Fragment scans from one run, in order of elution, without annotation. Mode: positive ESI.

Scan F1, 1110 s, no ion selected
|m/e|Rel. Int. [%]|
|-----|-----|
|603.300|57|
|617.500|60|
|636.700|54|
|641.400|69|
|659.400|57|
|665.300|55|
|671.400|100|
|676.800|53|
|685.600|55|
|696.300|54|
|698.100|58|
|702.300|53|
|728.900|59|
|756.300|58|
|757.500|65|
|774.600|54|
|816.700|54|
|822.000|54|

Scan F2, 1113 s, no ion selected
|m/e|Rel. Int. [%]|
|-----|-----|
|613.500|70|
|617.700|77|
|625.000|80|
|634.300|70|
|641.400|92|
|642.600|82|
|646.500|73|
|656.700|87|
|658.000|74|
|658.700|69|
|659.400|78|
|673.700|88|
|678.100|100|
|682.300|77|
|683.100|73|
|715.200|69|
|717.400|89|
|718.600|74|

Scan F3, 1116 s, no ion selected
|m/e|Rel. Int. [%]|
|-----|-----|
|619.900|75|
|659.400|96|
|660.200|76|
|660.700|74|
|701.000|81|
|708.400|74|
|712.500|76|
|713.700|73|
|715.300|81|
|718.600|81|
|727.300|78|
|741.100|100|
|751.800|81|
|759.500|80|
|772.700|82|
|780.400|77|
|806.500|78|
|847.800|76|

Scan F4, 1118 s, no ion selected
|m/e|Rel. Int. [%]|
|-----|-----|
|616.900|69|
|617.500|59|
|629.600|68|
|643.100|57|
|654.200|58|
|663.700|57|
|667.800|60|
|669.700|59|
|675.000|84|
|740.100|57|
|753.600|63|
|767.700|76|
|787.900|60|
|794.100|57|
|806.500|100|
|821.000|61|
|831.500|59|
|835.100|63|

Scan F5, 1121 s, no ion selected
|m/e|Rel. Int. [%]|
|-----|-----|
|653.800|81|
|657.300|100|
|658.900|84|
|669.100|84|
|671.400|85|
|682.800|81|
|683.400|91|
|684.700|81|
|685.200|79|
|688.900|79|
|707.400|99|
|731.600|77|
|758.800|86|
|788.500|86|
|798.500|83|
|805.100|86|
|810.100|79|
|833.700|81|

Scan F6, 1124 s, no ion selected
|m/e|Rel. Int. [%]|
|-----|-----|
|601.100|96|
|625.300|86|
|627.000|87|
|627.900|91|
|633.500|84|
|639.600|87|
|643.100|100|
|650.100|84|
|658.900|83|
|668.500|88|
|673.900|95|
|675.100|94|
|752.900|84|
|761.800|87|
|765.100|89|
|766.000|84|
|779.000|88|
|827.700|88|

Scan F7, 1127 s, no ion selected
|m/e|Rel. Int. [%]|
|-----|-----|
|600.800|90|
|629.200|100|
|633.400|84|
|642.400|84|
|657.400|74|
|667.000|72|
|669.600|95|
|687.400|80|
|691.300|78|
|707.600|73|
|759.000|80|
|766.800|77|
|769.100|75|
|773.200|77|
|789.300|76|
|803.700|72|
|810.400|72|
|836.300|71|

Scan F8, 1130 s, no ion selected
|m/e|Rel. Int. [%]|
|-----|-----|
|613.500|74|
|617.900|67|
|625.500|68|
|668.300|71|
|669.600|79|
|671.200|71|
|675.500|100|
|689.200|96|
|689.700|63|
|697.400|77|
|713.600|72|
|722.300|67|
|738.300|64|
|739.200|64|
|749.200|64|
|769.500|65|
|811.200|65|
|821.000|64|

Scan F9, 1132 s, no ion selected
|m/e|Rel. Int. [%]|
|-----|-----|
|629.500|60|
|639.600|61|
|657.900|59|
|660.800|61|
|697.300|80|
|717.800|62|
|731.600|58|
|732.700|60|
|749.200|100|
|762.500|62|
|772.500|59|
|802.900|61|
|814.600|71|
|827.400|58|
|829.700|64|
|832.800|62|
|836.900|58|
|843.500|59|

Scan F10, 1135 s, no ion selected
|m/e|Rel. Int. [%]|
|-----|-----|
|634.200|76|
|651.200|74|
|653.500|66|
|657.200|64|
|667.000|74|
|668.000|71|
|675.400|72|
|682.900|74|
|684.200|78|
|689.000|66|
|699.600|78|
|725.200|65|
|779.900|67|
|812.000|65|
|817.700|69|
|823.600|68|
|846.600|100|
|848.300|76|

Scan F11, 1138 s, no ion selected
|m/e|Rel. Int. [%]|
|-----|-----|
|602.200|45|
|646.200|41|
|676.300|53|
|676.800|55|
|686.900|41|
|698.500|41|
|711.100|47|
|729.000|42|
|748.100|39|
|749.200|40|
|756.100|40|
|757.200|41|
|760.800|46|
|799.500|42|
|818.900|40|
|833.700|41|
|846.600|100|
|847.600|51|

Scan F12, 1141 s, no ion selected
|m/e|Rel. Int. [%]|
|-----|-----|
|619.200|49|
|628.800|51|
|632.500|51|
|667.500|55|
|674.600|49|
|675.300|57|
|681.600|63|
|701.400|49|
|715.700|54|
|721.500|55|
|742.900|56|
|744.600|51|
|756.000|49|
|759.000|61|
|763.300|49|
|831.500|48|
|846.200|100|
|846.700|57|

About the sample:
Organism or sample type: Homo sapiens
Method: P241-P369 scan
Strain: hMEC FL2
Material: mammary epithelial stem-like cells
Project: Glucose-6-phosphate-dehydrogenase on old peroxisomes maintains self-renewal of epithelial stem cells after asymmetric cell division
